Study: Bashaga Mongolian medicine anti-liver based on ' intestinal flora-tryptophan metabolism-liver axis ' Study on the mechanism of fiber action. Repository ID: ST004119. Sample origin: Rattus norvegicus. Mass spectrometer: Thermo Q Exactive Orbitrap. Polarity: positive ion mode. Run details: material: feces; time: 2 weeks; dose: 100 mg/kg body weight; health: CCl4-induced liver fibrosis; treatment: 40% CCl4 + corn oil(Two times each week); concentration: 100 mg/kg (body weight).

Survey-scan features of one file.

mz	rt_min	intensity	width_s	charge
186.9811	6.84	2.1e5	80	-
535.3240	6.84	2.0e5	11	-
518.3528	6.84	1.9e5	33	-
433.2947	6.84	1.9e5	22	-
245.1536	6.84	1.8e5	13	-
473.3255	6.87	1.4e6	11	1
105.0339	6.87	8.8e5	11	-
401.3418	6.87	5.1e5	19	-
409.3100	6.87	3.6e5	26	-
346.3101	6.87	1.9e5	9	-
326.3778	6.91	1.7e6	9	1
311.6981	6.91	8.5e5	15	2
112.5200	6.91	2.3e5	19	-
249.1848	6.95	1.5e6	9	-
335.2190	6.95	8.4e5	24	1
516.4410	6.95	5.6e5	11	-
411.2890	6.95	4.6e5	13	-
517.3502	6.95	4.6e5	47	-
353.2474	6.95	4.4e5	13	-
343.2629	6.95	3.9e5	22	-
463.3415	6.95	3.8e5	19	-
469.2929	6.95	3.5e5	11	-
468.2589	6.95	3.4e5	19	-
320.6845	6.95	3.2e5	15	-
631.3580	6.95	2.9e5	22	-
244.2270	6.95	2.7e5	84	-
447.3096	6.95	2.3e5	24	-
661.4299	6.95	2.1e5	15	-
473.2883	6.95	2.0e5	28	-
586.3372	6.95	2.0e5	9	-
529.3501	6.98	3.4e5	47	-
599.3914	6.98	3.0e5	19	-
268.2997	6.98	2.3e5	11	-
516.3738	6.98	2.3e5	67	-
457.2940	6.98	1.8e5	17	-
695.3400	6.98	1.7e5	35	-
329.2473	6.98	1.7e5	17	-
300.3259	7.02	1.5e6	11	1
400.3418	7.02	9.2e5	9	-
230.0633	7.02	6.9e5	9	-
479.8468	7.02	5.0e5	19	2
387.3254	7.02	3.1e5	13	-
545.8860	7.02	2.3e5	43	-
502.3611	7.02	2.1e5	17	-
274.2738	7.02	2.1e5	82	-
503.8355	7.02	2.1e5	17	2
124.0395	7.02	1.7e5	45	-
325.2370	7.05	1.0e6	9	-
191.1793	7.05	9.4e5	19	-
317.2836	7.05	8.7e5	9	-
277.1798	7.05	7.4e5	11	-
247.2056	7.05	6.5e5	13	-
307.2265	7.05	4.1e5	9	-
283.2419	7.05	4.0e5	11	-
217.1587	7.05	3.8e5	49	-
259.2055	7.05	3.7e5	11	-
519.3297	7.05	3.6e5	47	-
231.2105	7.05	3.5e5	17	-
421.3088	7.05	3.3e5	17	-
179.1431	7.05	2.9e5	9	-
309.2421	7.05	2.8e5	15	-
589.4100	7.05	2.5e5	22	-
379.3359	7.05	2.5e5	22	-
125.0963	7.05	2.5e5	24	-
205.1951	7.05	2.4e5	26	-
369.3151	7.05	2.4e5	9	-
637.4280	7.05	2.3e5	26	-
896.6286	7.05	2.1e5	30	-
481.8228	7.05	2.0e5	30	-
360.3471	7.05	2.0e5	9	-
888.5327	7.05	1.9e5	13	-
251.2005	7.05	1.8e5	11	-
326.1960	7.05	1.7e5	19	-
367.2460	7.05	1.7e5	35	-
233.1899	7.09	2.4e6	9	-
391.3358	7.09	2.1e6	11	1
330.3364	7.09	1.6e6	9	-
193.1587	7.09	1.6e6	11	1
205.1587	7.09	1.1e6	11	-
339.2507	7.09	9.5e5	9	-
251.1277	7.09	8.9e5	9	-
397.3463	7.09	8.3e5	17	1
261.2212	7.09	7.6e5	9	-
301.2525	7.09	7.0e5	15	-
245.1898	7.09	5.4e5	11	-
299.2728	7.09	5.2e5	9	-
281.2473	7.09	4.9e5	11	-
429.2608	7.09	4.9e5	9	-
515.2962	7.09	4.8e5	15	-
327.2680	7.09	4.1e5	17	-
263.2368	7.09	4.1e5	11	-
191.1431	7.09	3.2e5	30	-
287.2368	7.09	3.2e5	13	-
221.1899	7.09	2.8e5	22	-
120.0258	7.09	2.6e5	82	-
381.3498	7.09	2.4e5	9	-
573.3404	7.09	2.3e5	9	-
407.2787	7.09	2.1e5	15	-
108.5179	7.09	2.0e5	45	-
401.3050	7.09	1.9e5	13	-
